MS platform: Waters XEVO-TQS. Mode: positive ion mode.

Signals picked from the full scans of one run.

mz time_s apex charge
297.444 95 6.3e6 -
436.719 95 6.1e6 -
331.559 95 6.1e6 -
332.263 98 8.5e7 -
332.199 98 8.5e7 -
332.135 98 8.4e7 -
332.007 98 8.0e7 -
332.071 98 8.0e7 -
332.391 98 7.5e7 -
331.943 98 7.4e7 -
332.327 98 7.4e7 -
331.879 98 7.1e7 -
331.815 98 6.5e7 -
332.455 98 5.7e7 -
332.519 98 4.2e7 -
331.687 98 3.9e7 -
333.159 98 2.6e7 -
333.031 98 2.2e7 -
333.095 98 2.2e7 -
333.415 98 2.2e7 -
332.903 98 2.2e7 -
333.287 98 2.1e7 -
331.623 98 1.7e7 -
332.711 98 1.5e7 -
307.173 98 1.3e7 -
304.356 98 8.3e6 -
303.780 98 8.2e6 -
297.956 98 7.7e6 -
304.740 98 7.1e6 -
309.989 98 7.1e6 -
298.148 98 7.1e6 -
225.950 98 6.1e6 -
256.865 98 6.1e6 -
331.751 101 5.2e7 -
359.913 101 3.0e7 -
359.849 101 2.6e7 -
359.785 101 2.5e7 -
332.583 101 2.4e7 -
332.775 101 2.2e7 -
333.223 101 2.2e7 -
332.967 101 2.1e7 -
333.351 101 2.0e7 -
306.789 101 1.9e7 -
306.725 101 1.7e7 -
306.917 101 1.6e7 -
359.721 101 1.6e7 -
332.647 101 1.5e7 -
304.164 101 1.1e7 -
304.100 101 1.1e7 -
360.873 101 9.8e6 -
359.657 101 9.2e6 -
304.228 101 9.2e6 -
303.908 101 8.8e6 -
360.809 101 8.8e6 -
360.745 101 8.7e6 -
304.420 101 7.7e6 -
304.292 101 7.6e6 -
246.752 101 7.6e6 -
309.861 101 7.1e6 -
156.825 101 6.8e6 -
306.405 101 6.8e6 -
305.124 101 6.4e6 -
165.913 101 6.2e6 -
345.832 101 6.2e6 -
328.806 101 6.1e6 -
157.081 101 6.1e6 -
437.039 101 6.0e6 -
360.105 104 3.1e7 -
359.977 104 3.0e7 -
360.425 104 2.9e7 -
360.489 104 2.1e7 -
307.045 104 1.7e7 -
306.661 104 1.6e7 -
333.543 104 1.2e7 -
361.193 104 1.2e7 -
360.617 104 1.0e7 -
361.065 104 1.0e7 -
360.681 104 1.0e7 -
361.385 104 9.4e6 -
297.636 104 7.8e6 -
304.932 104 7.5e6 -
246.880 104 7.0e6 -
246.816 104 7.0e6 -
333.607 104 6.7e6 -
183.323 104 6.7e6 -
157.145 104 6.4e6 -
247.136 104 6.4e6 -
247.008 104 6.3e6 -
328.934 104 6.2e6 -
246.944 104 6.1e6 -
164.057 104 6.0e6 -
360.169 108 3.2e7 -
360.297 108 2.8e7 -
361.001 108 1.1e7 -
361.321 108 1.1e7 -
360.937 108 1.0e7 -
361.449 108 8.8e6 -
246.688 108 7.3e6 -
247.072 108 6.7e6 -
361.513 108 6.1e6 -
360.041 111 3.1e7 -
361.129 111 1.1e7 -
182.299 111 8.6e6 -
360.553 114 1.5e7 -
360.233 120 3.2e7 -
161.625 120 1.2e7 -
361.257 120 9.9e6 -
179.354 120 7.0e6 -
360.361 123 2.8e7 -
162.073 123 1.3e7 -
136.023 130 3.4e7 -
135.959 130 3.3e7 -
135.895 130 3.3e7 -
136.151 130 3.2e7 -
136.087 130 3.1e7 -
135.831 130 3.1e7 -
135.767 130 2.7e7 -
136.215 130 2.5e7 -
135.703 130 2.4e7 -
135.639 130 2.3e7 -
136.279 130 2.3e7 -
135.575 130 1.8e7 -
179.226 136 2.4e7 -
163.801 136 6.2e6 -
162.265 136 6.2e6 -
163.737 136 6.1e6 -
161.689 139 1.2e7 -
162.137 139 1.1e7 -
178.970 142 3.6e7 -
178.778 142 3.5e7 -
179.034 142 3.4e7 -
179.162 142 3.4e7 -
178.842 142 3.3e7 -
178.906 142 3.2e7 -
179.098 142 3.1e7 -
178.650 142 3.0e7 -
178.714 142 2.9e7 -
178.522 142 1.9e7 -
179.290 142 1.4e7 -
161.881 142 1.4e7 -
161.561 142 1.0e7 -
178.458 142 8.7e6 -
178.586 146 2.4e7 -
162.009 146 1.4e7 -
161.945 146 1.4e7 -
162.201 146 9.1e6 -
161.497 146 8.1e6 -
163.929 146 7.0e6 -
118.101 165 5.6e7 -
118.037 165 5.3e7 -
117.973 165 5.3e7 -
118.229 165 5.1e7 -
117.845 165 5.0e7 -
117.909 165 5.0e7 -
118.165 165 4.9e7 -
117.781 165 4.4e7 -
117.717 165 4.1e7 -
117.653 165 3.4e7 -
118.293 165 3.3e7 -
118.357 165 2.6e7 -
164.953 165 2.3e7 -
165.017 165 2.0e7 -
164.761 165 1.9e7 -
165.145 165 1.9e7 -
164.633 165 1.8e7 -
165.081 165 1.7e7 -
164.889 165 1.7e7 -
164.825 165 1.7e7 -
165.209 165 1.7e7 -
123.734 165 1.6e7 -
123.862 165 1.6e7 -
164.697 165 1.6e7 -
124.054 165 1.5e7 -
123.798 165 1.5e7 -
123.670 165 1.4e7 -
124.118 165 1.3e7 -
164.569 165 1.3e7 -
124.182 165 1.2e7 -
124.246 165 1.2e7 -
165.273 165 1.1e7 -
123.606 165 1.1e7 -
183.899 165 9.7e6 -
183.771 165 9.3e6 -
183.707 165 9.3e6 -
183.963 165 9.0e6 -
184.027 165 8.4e6 -
183.643 165 7.9e6 -
164.505 165 7.6e6 -
141.783 165 7.1e6 -
141.847 165 7.1e6 -
281.635 165 6.7e6 -
141.911 165 6.5e6 -
142.039 165 6.1e6 -
141.975 165 6.0e6 -
117.589 168 2.0e7 -
123.990 168 1.7e7 -
123.926 168 1.6e7 -
184.091 168 9.8e6 -
183.835 168 9.0e6 -
184.155 168 8.9e6 -
